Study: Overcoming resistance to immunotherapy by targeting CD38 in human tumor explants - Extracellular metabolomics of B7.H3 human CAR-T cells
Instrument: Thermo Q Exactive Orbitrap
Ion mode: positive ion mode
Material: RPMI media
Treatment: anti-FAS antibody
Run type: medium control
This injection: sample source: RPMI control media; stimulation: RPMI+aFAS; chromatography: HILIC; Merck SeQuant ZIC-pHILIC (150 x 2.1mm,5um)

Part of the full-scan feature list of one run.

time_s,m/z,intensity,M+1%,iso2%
495,164.067,8.5e5,-,-
495,951.156,6.6e5,-,-
495,187.225,6.0e5,-,-
495,311.037,3.3e5,-,-
495,141.030,3.2e5,-,-
495,296.073,3.0e5,-,-
495,141.051,2.7e5,-,-
495,350.088,2.7e5,-,-
497,123.041,1.9e6,14,15
497,226.071,1.1e6,-,-
497,158.154,8.1e5,-,-
497,237.108,5.8e5,-,-
497,377.141,4.5e5,-,-
498,114.066,1.8e6,-,-
498,142.074,1.8e6,-,-
498,231.145,1.6e6,10,-
498,167.053,1.6e6,-,-
498,262.082,3.1e5,-,-
499,102.055,1.9e6,-,-
499,242.066,1.5e6,14,-
499,75.026,1.5e6,-,-
499,204.009,1.3e6,-,-
499,951.045,8.8e5,-,-
499,457.149,5.2e5,-,-
499,331.099,4.7e5,-,-
499,210.017,4.5e5,-,-
499,705.321,3.2e5,72,-
499,174.063,2.6e5,-,-
500,238.071,2.8e6,13,-
500,90.055,1.9e6,-,-
500,330.059,1.4e6,14,-
500,300.645,8.3e5,25,-
500,154.044,7.1e5,-,-
500,255.134,6.4e5,-,-
500,407.064,3.5e5,-,-
500,131.016,3.4e5,-,-
500,171.064,3.2e5,-,-
500,194.049,2.9e5,-,-
500,203.015,2.8e5,-,-
500,950.487,2.7e5,-,-
